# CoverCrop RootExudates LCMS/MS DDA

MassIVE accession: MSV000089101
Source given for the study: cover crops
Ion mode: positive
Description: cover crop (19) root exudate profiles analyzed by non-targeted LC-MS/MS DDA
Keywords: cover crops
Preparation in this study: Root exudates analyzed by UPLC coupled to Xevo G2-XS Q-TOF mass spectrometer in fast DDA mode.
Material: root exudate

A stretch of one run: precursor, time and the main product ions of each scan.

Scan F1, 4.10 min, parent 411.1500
265.1095; 100 | 207.0655; 58 | 237.1349; 15 | 265.1285; 14 | 149.0235; 14 | 100.1182; 14 | 319.1103; 14 | 189.0557; 14 | 371.0576; 12 | 249.1627; 11 | 213.0114; 10 | 349.2158; 10 | 84.0509; 10 | 278.1430; 10 | 130.0677; 10 | 258.1095; 9 | 353.0987; 8 | 273.2092; 8 | 159.0288; 8 | 172.0715; 7 | 314.1747; 7 | 140.0729; 7

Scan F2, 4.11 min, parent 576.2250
517.1725; 100 | 499.1626; 26 | 576.2254; 24 | 251.0924; 22 | 518.1747; 20 | 201.1345; 5 | 428.1524; 5 | 500.1555; 4 | 298.1107; 4 | 410.1419; 4 | 559.2119; 4 | 227.1443; 3 | 487.2187; 3

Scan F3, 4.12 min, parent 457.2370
381.1418; 100 | 255.1409; 86 | 211.1581; 75 | 265.1407; 68 | 439.2563; 64 | 399.1494; 63 | 255.1593; 61 | 396.2680; 54 | 214.1240; 53 | 395.2669; 49 | 149.1086; 48 | 187.1581; 48 | 86.0986; 41 | 141.1045; 39 | 295.1589; 37 | 151.0807; 34 | 256.1023; 33 | 114.0893; 33 | 126.1039; 33 | 289.1919; 32 | 129.1200; 30 | 440.3156; 30

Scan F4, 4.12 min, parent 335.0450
146.0608; 100 | 149.0231; 31 | 70.0649; 20 | 128.0483; 20 | 218.0200; 19 | 277.0678; 18 | 146.0756; 17 | 207.0617; 15 | 318.2507; 14 | 123.0808; 13 | 128.0545; 13 | 236.1388; 13 | 106.0734; 11 | 119.0917; 10 | 235.1240; 9 | 219.1613; 9 | 178.0594; 9 | 208.1785; 8 | 254.1390; 8 | 258.1475; 7 | 124.0694; 7 | 148.0503; 7

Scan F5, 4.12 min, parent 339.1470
212.1079; 100 | 257.1329; 67 | 207.0666; 45 | 321.1697; 29 | 149.0274; 28 | 240.0659; 21 | 103.0600; 20 | 191.0806; 18 | 207.1611; 17 | 112.1235; 17 | 112.1068; 16 | 191.1138; 16 | 258.0726; 16 | 322.2537; 16 | 112.1172; 16 | 203.1160; 16 | 339.1513; 16 | 322.1441; 15 | 105.0706; 15 | 107.0869; 14 | 240.0948; 14 | 251.1148; 14

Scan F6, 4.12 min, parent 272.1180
111.0462; 100 | 121.0999; 26 | 139.1166; 22 | 111.0538; 14 | 167.1079; 12 | 173.0990; 10 | 167.1003; 8 | 103.0556; 7 | 256.1741; 7 | 191.0825; 7 | 109.0651; 7 | 127.0793; 6 | 105.0810; 6 | 123.1151; 6 | 157.0751; 5 | 69.0358; 4 | 112.0524; 4 | 145.1008; 4 | 145.1084; 4 | 128.0745; 4 | 140.1115; 4 | 168.1035; 4

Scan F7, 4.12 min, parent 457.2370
255.1489; 100 | 381.1341; 31 | 211.1566; 29 | 395.2763; 25 | 263.1971; 22 | 457.2401; 21 | 299.2088; 20 | 113.1225; 17 | 214.1176; 17 | 259.7983; 17 | 205.1237; 17 | 201.1297; 16 | 439.2604; 16 | 229.1569; 15 | 381.1463; 15 | 381.1174; 15 | 386.2014; 14 | 158.0910; 13 | 237.1528; 13 | 344.2066; 13 | 395.2574; 12 | 215.1026; 12

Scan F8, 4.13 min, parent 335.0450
146.0649; 100 | 146.0571; 34 | 128.0513; 17 | 70.0650; 16 | 318.1756; 11 | 149.0276; 10 | 252.1116; 7 | 271.1837; 7 | 291.7021; 7 | 290.1999; 7 | 170.1018; 6 | 204.1334; 6 | 207.0754; 6 | 154.0632; 6 | 132.0482; 6 | 208.0567; 6 | 272.2009; 6 | 275.0908; 6 | 201.1349; 6 | 278.1052; 6 | 295.0921; 6 | 119.0880; 5

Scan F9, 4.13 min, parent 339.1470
212.1030; 100 | 257.1228; 83 | 321.1999; 68 | 135.0809; 60 | 258.0774; 59 | 207.0711; 58 | 257.1387; 57 | 112.1171; 53 | 212.1172; 49 | 207.0639; 49 | 149.0249; 40 | 240.0976; 27 | 265.1062; 27 | 200.0765; 26 | 267.1626; 26 | 149.0160; 25 | 229.1875; 25 | 165.0202; 23 | 223.1393; 23 | 137.1129; 22 | 298.1074; 22 | 321.1876; 21

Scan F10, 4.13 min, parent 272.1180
111.0451; 100 | 167.1058; 25 | 139.1136; 22 | 111.0519; 21 | 121.1014; 13 | 81.0686; 11 | 173.0953; 10 | 119.0935; 9 | 109.0638; 9 | 153.0780; 7 | 168.1098; 7 | 145.0978; 7 | 123.1149; 6 | 255.1223; 6 | 124.0775; 5 | 209.1147; 5 | 149.1055; 5 | 191.1015; 5 | 95.0843; 4 | 101.0664; 4 | 174.0816; 4 | 227.1549; 4

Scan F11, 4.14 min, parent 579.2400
445.2176; 100 | 259.1028; 89 | 148.0919; 75 | 69.0674; 57 | 433.1887; 52 | 322.1344; 45 | 392.1602; 44 | 151.0520; 43 | 293.1507; 43 | 207.0704; 43 | 417.1581; 41 | 323.0540; 40 | 561.3738; 39 | 309.1667; 38 | 477.2469; 38 | 469.5143; 37 | 349.1723; 36 | 380.1832; 35 | 469.1299; 35 | 506.2894; 35 | 342.1092; 34 | 354.2473; 32

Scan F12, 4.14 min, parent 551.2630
534.2559; 100 | 462.2665; 52 | 534.2402; 46 | 535.2616; 38 | 391.2292; 34 | 533.2711; 30 | 171.0919; 26 | 535.2401; 25 | 419.2277; 24 | 422.1900; 23 | 356.1273; 23 | 278.1123; 22 | 458.1793; 20 | 507.2921; 20 | 419.2035; 19 | 473.2264; 19 | 277.1176; 19 | 462.2866; 19 | 458.2188; 18 | 378.2307; 17 | 533.0945; 17 | 277.1045; 17

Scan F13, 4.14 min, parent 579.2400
579.2462; 100 | 294.1829; 47 | 253.1243; 41 | 215.1133; 40 | 308.1877; 40 | 269.0810; 39 | 282.0440; 38 | 305.1549; 33 | 252.0919; 33 | 543.1640; 33 | 535.3438; 32 | 371.2222; 31 | 536.3546; 31 | 417.2065; 31 | 443.3729; 30 | 375.1287; 28 | 316.1747; 26 | 382.0705; 26 | 470.2575; 26 | 283.1601; 25 | 448.1220; 25 | 338.1522; 24

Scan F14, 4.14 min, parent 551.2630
551.2637; 100 | 534.2452; 78 | 535.2482; 69 | 384.1537; 48 | 534.2599; 43 | 419.2188; 29 | 175.1248; 26 | 196.0679; 26 | 437.2437; 25 | 364.1786; 24 | 134.1075; 23 | 462.2627; 22 | 360.1158; 22 | 391.2313; 21 | 297.0842; 19 | 382.0484; 18 | 341.0458; 17 | 392.2391; 15 | 420.2637; 15 | 128.1424; 15 | 172.0461; 13 | 173.1383; 13

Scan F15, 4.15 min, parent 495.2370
495.2334; 100 | 149.0239; 65 | 145.0608; 48 | 478.2417; 47 | 461.2417; 42 | 477.2410; 41 | 151.0560; 39 | 180.0633; 38 | 414.7730; 32 | 225.1210; 30 | 196.1337; 28 | 234.1200; 28 | 127.0407; 28 | 290.2352; 28 | 207.0682; 27 | 435.2555; 27 | 349.2168; 24 | 382.2572; 24 | 395.1542; 24 | 477.2791; 24 | 280.1427; 23 | 367.2097; 23

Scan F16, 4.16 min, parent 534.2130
251.0937; 100 | 475.1638; 78 | 252.1000; 35 | 371.1199; 35 | 133.0811; 30 | 309.1522; 29 | 235.1671; 26 | 476.1707; 26 | 224.1358; 24 | 384.2245; 23 | 103.0419; 22 | 233.1475; 22 | 127.0501; 21 | 401.0833; 20 | 307.1223; 17 | 234.1150; 16 | 219.1467; 15 | 203.1285; 15 | 316.0418; 14 | 250.0871; 14 | 233.1654; 13 | 309.1809; 13

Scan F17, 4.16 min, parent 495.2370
478.2417; 100 | 264.1891; 80 | 299.1277; 72 | 477.2540; 71 | 348.2114; 60 | 433.2198; 53 | 349.2016; 51 | 153.0540; 47 | 133.0315; 42 | 159.1320; 40 | 112.1134; 39 | 333.0995; 38 | 339.2189; 38 | 367.2147; 38 | 112.0813; 37 | 138.0632; 36 | 286.0643; 36 | 293.1182; 35 | 330.2068; 35 | 105.0301; 34 | 324.0965; 34 | 367.2398; 33

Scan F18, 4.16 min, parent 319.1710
173.1352; 100 | 302.1719; 96 | 131.0872; 77 | 237.1246; 67 | 302.1859; 56 | 238.1465; 53 | 303.1847; 47 | 131.0816; 43 | 228.1920; 40 | 149.0101; 36 | 162.1361; 34 | 164.0919; 33 | 190.1679; 32 | 123.0700; 31 | 246.1632; 31 | 191.0853; 28 | 302.2100; 28 | 190.1571; 27 | 130.0539; 26 | 220.1036; 26 | 248.1659; 26 | 131.0625; 25

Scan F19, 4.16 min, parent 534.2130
251.0952; 100 | 133.0890; 64 | 475.1584; 64 | 251.0840; 61 | 103.0375; 61 | 498.1931; 55 | 177.0550; 52 | 389.2505; 40 | 89.0620; 32 | 319.0938; 31 | 149.1073; 30 | 288.1208; 30 | 299.0878; 30 | 325.6900; 30 | 124.0819; 29 | 179.1239; 27 | 185.0927; 27 | 430.2902; 27 | 207.0711; 26 | 165.1108; 25 | 177.1132; 25 | 219.1345; 25

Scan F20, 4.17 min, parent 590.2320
366.1917; 100 | 367.1913; 12 | 203.0872; 6 | 207.0641; 5 | 225.0773; 5 | 425.1670; 5 | 222.1483; 5 | 455.7103; 5 | 367.2058; 4 | 295.0981; 4 | 359.1267; 4 | 383.1071; 4 | 204.1328; 4 | 204.1427; 4 | 362.1624; 4 | 379.2090; 4 | 410.2061; 4 | 527.2361; 4 | 554.1714; 4 | 122.0995; 3 | 433.1508; 3 | 504.1142; 3

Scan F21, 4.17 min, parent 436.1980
322.1503; 100 | 265.0836; 89 | 237.0770; 55 | 291.0610; 54 | 322.1387; 46 | 265.1139; 42 | 194.1162; 40 | 308.2301; 37 | 185.1415; 36 | 172.1482; 34 | 323.1451; 33 | 237.0879; 33 | 306.1202; 32 | 338.1177; 32 | 419.1868; 31 | 305.0798; 30 | 198.1303; 30 | 155.1211; 29 | 207.0658; 28 | 384.7568; 28 | 245.1562; 28 | 348.1233; 25

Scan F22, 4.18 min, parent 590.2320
366.1919; 100 | 590.2364; 18 | 367.1929; 18 | 204.1403; 9 | 134.0677; 7 | 439.1698; 7 | 207.0766; 6 | 330.1723; 5 | 126.0473; 5 | 429.1351; 5 | 202.0990; 4 | 277.0411; 4 | 348.1767; 4 | 383.1241; 4 | 213.0784; 4 | 538.7100; 4 | 426.2206; 3 | 129.1051; 3 | 393.1019; 3 | 415.2264; 3 | 581.4243; 3 | 253.2280; 3

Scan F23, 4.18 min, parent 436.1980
322.1441; 100 | 265.0833; 99 | 265.0982; 63 | 189.0972; 38 | 235.0752; 38 | 184.1430; 36 | 348.1236; 35 | 297.1338; 29 | 195.0682; 27 | 205.1324; 26 | 419.1502; 23 | 167.0809; 23 | 328.1871; 22 | 70.0681; 22 | 129.1058; 22 | 354.2298; 22 | 120.0795; 21 | 223.0596; 21 | 327.1310; 21 | 176.0992; 21 | 400.1958; 20 | 255.1140; 20

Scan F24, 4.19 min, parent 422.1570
207.0658; 100 | 149.0260; 94 | 260.1283; 40 | 167.0361; 24 | 223.0961; 23 | 207.0769; 20 | 198.1145; 18 | 150.0312; 15 | 166.0839; 15 | 217.0809; 14 | 166.0931; 14 | 218.0773; 11 | 225.0727; 11 | 277.1069; 11 | 108.0873; 9 | 405.2067; 9 | 285.0750; 9 | 239.1079; 8 | 93.0735; 8 | 321.1677; 8 | 181.0942; 8 | 200.1136; 8

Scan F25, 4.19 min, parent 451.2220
349.1743; 100 | 360.0358; 100 | 266.1816; 98 | 201.1205; 97 | 382.7004; 94 | 110.0659; 88 | 251.1220; 82 | 277.1236; 82 | 326.2815; 82 | 123.0816; 78 | 120.0892; 77 | 433.2342; 77 | 433.2610; 77 | 415.2193; 75 | 332.0755; 74 | 222.1190; 69 | 162.1048; 68 | 197.0316; 62 | 208.1071; 62 | 268.0264; 62 | 362.0949; 62 | 238.0773; 60

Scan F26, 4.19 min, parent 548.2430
531.1798; 100 | 355.1401; 75 | 399.1150; 73 | 461.1519; 71 | 149.0310; 63 | 387.2388; 54 | 187.1191; 51 | 188.1443; 51 | 527.2369; 51 | 393.2496; 49 | 237.0912; 48 | 375.9831; 48 | 531.2625; 46 | 321.1592; 43 | 411.0542; 43 | 239.0632; 40 | 300.0856; 40 | 360.0938; 40 | 467.3097; 40 | 430.1549; 39 | 86.1003; 38 | 129.1044; 38

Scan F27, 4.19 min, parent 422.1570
207.0664; 100 | 149.0228; 72 | 260.1268; 40 | 166.0863; 24 | 167.0336; 14 | 222.1131; 13 | 167.0468; 12 | 223.0873; 12 | 278.1073; 9 | 180.1054; 8 | 225.0758; 8 | 260.1422; 7 | 320.1973; 7 | 369.6781; 7 | 377.1239; 7 | 124.1146; 6 | 189.0867; 6 | 217.0909; 6 | 311.2131; 5 | 218.0694; 5 | 320.1850; 5 | 303.1204; 5

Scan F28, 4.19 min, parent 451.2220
434.2134; 100 | 211.0847; 90 | 294.0504; 72 | 273.1873; 60 | 89.0682; 57 | 389.1801; 55 | 196.0282; 51 | 221.1117; 45 | 112.0816; 44 | 203.9938; 42 | 240.1408; 42 | 288.1899; 41 | 253.1684; 40 | 331.1882; 40 | 240.0849; 39 | 156.0794; 38 | 259.0570; 38 | 286.1422; 38 | 308.1807; 38 | 341.7125; 38 | 408.2062; 38 | 321.2103; 36

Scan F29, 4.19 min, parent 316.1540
234.1133; 100 | 135.0840; 69 | 161.1021; 60 | 174.0904; 55 | 270.2339; 54 | 310.1141; 54 | 259.1400; 53 | 205.0977; 52 | 234.1520; 52 | 211.0499; 51 | 93.0751; 50 | 217.1207; 45 | 316.1571; 45 | 139.0400; 43 | 214.1066; 43 | 195.1382; 41 | 213.1425; 41 | 215.0635; 41 | 239.0815; 39 | 272.1773; 39 | 162.0943; 38 | 298.1793; 38

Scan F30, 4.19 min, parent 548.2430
145.0702; 100 | 376.2114; 91 | 135.0831; 78 | 293.1359; 78 | 284.1076; 68 | 446.0976; 66 | 488.2576; 66 | 533.2125; 66 | 290.1128; 65 | 269.1640; 63 | 372.0739; 63 | 311.1756; 62 | 199.1134; 59 | 373.2589; 59 | 184.0745; 55 | 329.1258; 55 | 389.1678; 55 | 450.1151; 51 | 505.3118; 50 | 321.1572; 49 | 452.7040; 49 | 479.4744; 49

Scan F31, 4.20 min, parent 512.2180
342.1128; 100 | 342.1261; 47 | 207.0709; 34 | 343.1160; 25 | 340.0930; 22 | 107.0538; 21 | 341.0992; 21 | 122.0666; 20 | 440.1826; 20 | 397.7230; 20 | 286.1397; 18 | 133.1016; 17 | 424.0684; 17 | 177.0481; 16 | 491.7009; 15 | 271.1083; 15 | 289.1882; 15 | 364.1416; 13 | 340.1065; 13 | 390.1910; 13 | 468.2449; 13 | 212.1350; 12

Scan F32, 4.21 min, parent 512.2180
342.1205; 100 | 340.1016; 31 | 301.0723; 24 | 109.0328; 21 | 494.2845; 19 | 323.2382; 17 | 424.2772; 17 | 183.1181; 16 | 120.0868; 15 | 175.1192; 15 | 299.1328; 14 | 165.1003; 14 | 112.0763; 14 | 432.2680; 13 | 265.1174; 12 | 480.2725; 12 | 206.0859; 12 | 414.2312; 12 | 495.2180; 12 | 357.2025; 11 | 247.1480; 11 | 251.0922; 11

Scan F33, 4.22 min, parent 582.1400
358.0912; 100 | 359.0979; 14 | 293.1113; 8 | 525.2951; 7 | 207.0668; 7 | 257.0659; 6 | 366.1616; 6 | 511.8389; 6 | 104.1099; 6 | 175.1232; 5 | 266.1391; 5 | 390.2531; 5 | 573.8076; 5 | 376.2205; 5 | 500.2434; 4 | 401.2379; 4 | 452.2110; 4 | 525.2687; 4 | 214.0528; 4 | 404.0396; 4 | 546.2953; 4 | 243.1383; 4

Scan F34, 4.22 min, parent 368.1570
286.1073; 100 | 268.0947; 12 | 287.1174; 7 | 268.1133; 7 | 287.1053; 5 | 315.2099; 3 | 214.1278; 3

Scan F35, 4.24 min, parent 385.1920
114.0897; 100 | 201.1190; 89 | 368.1343; 81 | 149.0235; 74 | 223.0910; 73 | 355.1453; 73 | 175.1258; 61 | 258.1554; 56 | 167.0749; 54 | 368.1209; 48 | 215.0847; 47 | 149.0966; 45 | 164.1210; 45 | 269.0400; 44 | 223.1373; 40 | 326.1744; 40 | 175.0860; 38 | 201.0550; 38 | 242.1250; 38 | 253.1651; 38 | 213.0755; 38 | 98.0593; 37

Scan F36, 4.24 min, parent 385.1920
385.1880; 100 | 107.0924; 68 | 114.0941; 66 | 266.0996; 47 | 258.1476; 41 | 293.1561; 39 | 118.0638; 33 | 215.0229; 33 | 223.0953; 33 | 122.0288; 33 | 249.0389; 30 | 195.0732; 29 | 227.0898; 28 | 303.1340; 28 | 69.0352; 28 | 267.1163; 26 | 227.0787; 25 | 250.1856; 25 | 91.0571; 24 | 344.3306; 23 | 203.0800; 23 | 215.1266; 22

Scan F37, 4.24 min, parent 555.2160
265.0775; 100 | 191.1279; 98 | 175.1197; 82 | 365.1415; 66 | 343.2335; 64 | 187.1306; 62 | 338.1149; 55 | 367.0743; 52 | 511.2824; 52 | 228.1046; 49 | 411.0565; 47 | 355.0730; 46 | 195.0177; 45 | 288.0769; 45 | 428.1453; 45 | 211.0845; 44 | 467.1891; 43 | 300.1924; 42 | 414.3273; 42 | 135.0886; 40 | 277.2069; 40 | 363.9987; 40

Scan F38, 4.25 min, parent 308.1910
290.2122; 100 | 290.2241; 31 | 236.1621; 29 | 121.1026; 25 | 291.2115; 23 | 218.1580; 18 | 262.2273; 17 | 109.0905; 17 | 121.0765; 16 | 218.1480; 15 | 93.0714; 14 | 133.1029; 14 | 185.1329; 13 | 291.2226; 13 | 131.0835; 12 | 209.1283; 12 | 148.1112; 12 | 191.1458; 12 | 179.1695; 11 | 262.2142; 11 | 165.0192; 11 | 105.0711; 11

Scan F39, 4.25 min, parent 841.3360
841.3387; 100 | 251.0925; 8 | 782.2678; 7 | 249.0803; 3 | 687.3253; 2 | 561.6769; 2 | 207.0695; 2 | 443.1322; 2 | 783.2829; 2 | 825.3591; 2 | 598.6792; 2 | 759.2497; 2 | 348.0406; 1 | 620.2195; 1 | 635.6943; 1 | 330.1369; 1 | 816.7386; 1 | 415.2611; 1 | 810.2700; 1 | 270.0769; 1 | 585.3176; 1 | 181.1103; 1

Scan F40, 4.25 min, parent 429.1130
179.0320; 100 | 157.0477; 95 | 371.1020; 53 | 325.0946; 46 | 157.0560; 41 | 305.1464; 36 | 410.3237; 30 | 99.0090; 28 | 207.0842; 28 | 412.1483; 27 | 149.0228; 26 | 232.1152; 24 | 375.2251; 24 | 207.0649; 22 | 411.2993; 21 | 215.0463; 19 | 128.0726; 18 | 279.1658; 18 | 342.1251; 18 | 329.1127; 18 | 385.1405; 17 | 399.1398; 17

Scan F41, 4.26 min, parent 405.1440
347.1808; 100 | 347.1663; 79 | 178.0502; 60 | 387.2419; 55 | 388.1859; 48 | 387.1606; 45 | 387.1312; 39 | 70.0664; 38 | 114.0996; 37 | 149.0219; 37 | 144.0457; 34 | 383.2029; 32 | 259.0648; 31 | 209.0946; 29 | 269.1574; 28 | 370.2302; 28 | 159.0363; 28 | 198.1296; 27 | 348.1767; 26 | 360.1401; 26 | 277.1378; 25 | 207.0623; 24

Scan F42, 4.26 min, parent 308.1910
290.2076; 100 | 290.2242; 44 | 236.1691; 39 | 272.2072; 38 | 291.2165; 35 | 107.0857; 19 | 149.0309; 19 | 105.0707; 18 | 237.1564; 18 | 237.1651; 16 | 175.1116; 16 | 159.0834; 16 | 291.1206; 16 | 173.1389; 15 | 218.1609; 14 | 216.1493; 14 | 236.1608; 14 | 219.1636; 13 | 209.0075; 13 | 122.0979; 13 | 191.0086; 12 | 108.0827; 12

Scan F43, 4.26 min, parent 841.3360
841.3428; 100 | 251.0922; 7 | 782.2695; 6 | 792.7543; 5 | 725.3378; 4 | 175.1225; 3 | 755.3986; 3 | 452.2291; 2 | 787.1252; 2 | 789.3607; 2 | 761.4701; 2 | 564.2634; 2 | 620.5975; 2 | 624.1357; 2 | 643.6177; 2 | 730.7787; 2 | 767.2005; 2 | 792.8280; 2 | 797.8891; 2 | 618.2123; 2 | 662.1351; 2 | 666.4699; 2

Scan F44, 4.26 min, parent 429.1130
215.0953; 100 | 157.0517; 65 | 255.0812; 54 | 179.0397; 47 | 411.1425; 41 | 184.0737; 35 | 157.0581; 33 | 179.0289; 29 | 371.0993; 29 | 113.0666; 28 | 325.0878; 28 | 179.0465; 24 | 348.1234; 23 | 215.0840; 23 | 133.0914; 22 | 215.1330; 22 | 303.2149; 22 | 366.2031; 22 | 175.1258; 22 | 348.9404; 21 | 140.0211; 20 | 411.1254; 20

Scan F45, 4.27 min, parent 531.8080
429.0474; 100 | 352.9992; 50 | 204.9831; 30 | 429.2333; 13 | 422.7672; 10 | 332.1871; 10 | 408.7719; 10 | 423.2667; 10 | 309.0255; 10 | 438.3074; 10 | 411.0368; 9 | 423.2835; 9 | 352.2454; 8 | 213.1349; 8 | 409.2644; 7 | 325.2312; 7 | 325.2190; 7 | 373.2340; 7 | 316.7102; 6 | 197.1319; 6 | 366.2437; 6 | 324.7080; 6

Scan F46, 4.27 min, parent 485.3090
175.1203; 100 | 385.9745; 14 | 467.3309; 8 | 341.9785; 6 | 149.0207; 5 | 158.0942; 5 | 152.0593; 4 | 342.9949; 4 | 116.0726; 3

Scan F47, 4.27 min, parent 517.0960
413.0702; 100 | 337.0204; 64 | 338.0227; 25 | 414.0695; 21 | 293.0579; 18 | 414.0857; 14 | 293.0439; 14 | 247.0426; 12 | 355.0331; 12 | 307.1106; 11 | 443.1894; 10 | 413.0959; 10 | 177.0570; 10 | 414.0575; 10 | 458.2219; 9 | 431.0910; 7 | 448.1068; 7 | 149.0211; 6 | 356.0350; 6 | 130.0739; 6 | 189.0062; 6 | 217.0048; 6

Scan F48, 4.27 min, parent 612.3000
322.1065; 100 | 562.2000; 92 | 302.2197; 85 | 452.2988; 73 | 411.0697; 71 | 347.2066; 69 | 385.2681; 67 | 215.9966; 64 | 133.0910; 63 | 269.1571; 62 | 445.2157; 60 | 475.2218; 56 | 582.6882; 56 | 362.1991; 52 | 527.3660; 52 | 365.1183; 50 | 594.2556; 50 | 287.0623; 49 | 365.1335; 47 | 484.2674; 46 | 564.0846; 46 | 229.1263; 45

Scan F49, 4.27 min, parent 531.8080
429.0510; 100 | 204.9819; 76 | 353.0006; 44 | 309.0292; 32 | 429.2331; 30 | 422.7660; 21 | 373.2342; 20 | 316.7126; 17 | 352.2465; 17 | 438.3133; 17 | 352.9877; 15 | 408.7713; 14 | 317.2151; 13 | 310.1840; 13 | 185.1302; 12 | 409.2713; 12 | 411.0469; 11 | 423.2647; 11 | 373.7337; 11 | 232.9793; 11 | 366.2405; 11 | 430.2368; 10

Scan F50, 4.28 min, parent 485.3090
175.1185; 100 | 228.1659; 11 | 158.0952; 11 | 385.9797; 11 | 116.0708; 9 | 341.2468; 7 | 450.1321; 4 | 323.2422; 4 | 207.0666; 4 | 251.9969; 4 | 279.9963; 4 | 114.0935; 4 | 385.9651; 4

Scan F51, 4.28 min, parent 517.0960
413.0712; 100 | 337.0196; 93 | 293.0560; 29 | 414.0716; 27 | 130.0655; 24 | 247.0466; 23 | 338.0207; 15 | 149.0222; 13 | 414.0920; 12 | 355.0339; 12 | 338.0411; 8 | 130.0742; 8 | 189.0044; 6 | 430.0648; 6 | 307.1118; 5 | 429.0522; 5 | 456.2338; 5 | 321.0963; 4 | 432.2608; 4 | 294.0436; 4 | 355.0480; 4 | 124.0787; 4

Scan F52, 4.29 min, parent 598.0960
580.4009; 100 | 341.2469; 82 | 374.0834; 63 | 228.1522; 61 | 454.3235; 55 | 114.0927; 51 | 228.1660; 50 | 358.2766; 45 | 227.1782; 44 | 241.1519; 41 | 581.3958; 36 | 309.2682; 35 | 355.2129; 33 | 563.3190; 32 | 500.7140; 30 | 338.2234; 28 | 580.4274; 28 | 340.2621; 27 | 357.2842; 26 | 469.3082; 25 | 454.3770; 23 | 241.1627; 22

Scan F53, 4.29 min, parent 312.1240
230.0816; 100 | 231.0883; 14 | 189.0031; 11 | 122.1029; 7 | 167.0800; 4 | 157.0893; 4 | 152.0365; 3 | 255.0924; 3 | 157.1158; 3 | 213.0831; 3

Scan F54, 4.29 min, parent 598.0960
580.4109; 100 | 453.3425; 88 | 341.2422; 73 | 467.3199; 57 | 96.0862; 52 | 468.3251; 41 | 227.1727; 40 | 228.1612; 35 | 114.0950; 34 | 476.1061; 34 | 453.3578; 33 | 241.1570; 32 | 358.2834; 30 | 581.3175; 25 | 549.7938; 25 | 569.6820; 24 | 562.4004; 24 | 374.0876; 23 | 564.3804; 23 | 470.3683; 21 | 471.3819; 21 | 354.2283; 20

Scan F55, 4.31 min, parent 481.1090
365.1202; 100 | 391.1354; 44 | 366.1207; 27 | 463.1275; 19 | 207.0640; 19 | 284.1384; 19 | 453.2043; 15 | 387.6581; 15 | 281.0752; 14 | 211.0677; 13 | 396.1111; 11 | 439.2344; 11 | 127.0565; 11 | 365.0993; 11 | 155.0654; 11 | 187.0618; 10 | 273.1953; 10 | 342.1588; 10 | 256.1247; 10 | 296.1201; 9 | 464.2375; 9 | 333.1241; 9

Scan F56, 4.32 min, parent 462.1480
444.2642; 100 | 239.0560; 86 | 120.0821; 76 | 195.0677; 76 | 107.0500; 71 | 387.0381; 66 | 279.1239; 57 | 226.1836; 54 | 389.1187; 54 | 197.0885; 53 | 160.0832; 52 | 253.1652; 51 | 197.0527; 50 | 333.1119; 49 | 426.2668; 49 | 158.0545; 46 | 287.1769; 46 | 215.1101; 44 | 329.1991; 44 | 124.1102; 43 | 179.1527; 42 | 347.2352; 42

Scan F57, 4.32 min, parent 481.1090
365.1201; 100 | 391.1430; 29 | 366.1241; 17 | 182.0586; 17 | 463.2810; 17 | 207.0674; 15 | 406.1023; 15 | 320.2158; 14 | 478.1658; 14 | 356.1270; 14 | 338.1981; 13 | 365.1396; 13 | 419.1683; 13 | 268.1319; 12 | 140.0690; 12 | 340.6957; 12 | 97.1088; 12 | 430.6886; 11 | 162.1216; 10 | 175.1188; 10 | 206.0288; 10 | 229.0928; 10

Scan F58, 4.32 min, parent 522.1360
362.0825; 100 | 201.0364; 92 | 492.1498; 56 | 362.0997; 35 | 361.0813; 25 | 345.0712; 24 | 345.0865; 22 | 361.0670; 19 | 201.0514; 14 | 363.0883; 12 | 493.1501; 9 | 140.0424; 8 | 202.0373; 8 | 202.0479; 7 | 493.1650; 7 | 273.0618; 7 | 465.1653; 6 | 136.0450; 5 | 443.2355; 5 | 68.9933; 5 | 463.2567; 4 | 319.1800; 4

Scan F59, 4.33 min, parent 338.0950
130.0667; 100 | 160.0764; 97 | 117.0601; 17 | 145.0591; 16 | 145.0499; 15 | 128.0557; 12 | 247.1495; 10 | 131.0700; 10 | 112.1077; 9 | 158.0633; 9 | 257.1397; 9 | 132.0464; 9 | 255.1749; 8 | 146.0630; 7 | 123.0821; 7 | 209.0867; 7 | 146.0547; 7 | 126.1354; 7 | 274.1165; 6 | 237.1132; 6 | 168.0836; 6 | 188.0686; 6

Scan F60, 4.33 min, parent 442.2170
100.1128; 100 | 167.0399; 19 | 347.1617; 10 | 310.1338; 8 | 292.1669; 7 | 379.2365; 7 | 152.1077; 7 | 112.0785; 7 | 70.0659; 6 | 118.0678; 6 | 337.2428; 6 | 425.2537; 6 | 131.0585; 6 | 208.0761; 6 | 69.0351; 5 | 175.1219; 5 | 271.2235; 5 | 397.0591; 5 | 196.1122; 5 | 211.1317; 5 | 309.1756; 5 | 425.2664; 5

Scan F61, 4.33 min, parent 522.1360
201.0386; 100 | 362.0821; 92 | 492.1483; 43 | 345.0760; 37 | 361.0703; 25 | 361.0849; 14 | 494.3224; 7 | 345.0929; 7 | 518.1497; 7 | 493.1570; 6 | 139.0369; 6 | 199.0209; 5 | 419.2820; 5 | 135.0857; 5 | 202.0424; 5 | 377.1978; 5 | 392.2107; 5 | 297.1522; 5 | 363.0976; 4 | 425.6514; 4 | 265.1140; 4 | 175.1244; 4

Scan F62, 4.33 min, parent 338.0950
130.0650; 100 | 160.0755; 77 | 321.2184; 23 | 132.0474; 22 | 145.0543; 22 | 117.0606; 21 | 146.0604; 15 | 320.1966; 15 | 146.0714; 15 | 160.0854; 15 | 128.0483; 13 | 320.2267; 12 | 255.1592; 10 | 250.0977; 10 | 307.1033; 10 | 163.1281; 10 | 106.0654; 10 | 168.0838; 9 | 173.0816; 9 | 131.0668; 9 | 211.0644; 9 | 161.0866; 9

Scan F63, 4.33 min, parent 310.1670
105.0698; 100 | 133.1003; 96 | 230.0783; 80 | 275.2151; 73 | 107.0861; 60 | 91.0548; 51 | 251.1286; 46 | 294.2263; 38 | 161.0947; 38 | 293.2246; 38 | 147.0817; 38 | 113.0680; 34 | 177.0890; 33 | 161.1123; 33 | 178.1009; 32 | 253.1409; 31 | 182.0543; 30 | 135.0793; 29 | 229.1304; 29 | 105.0761; 29 | 131.0950; 29 | 99.0449; 27
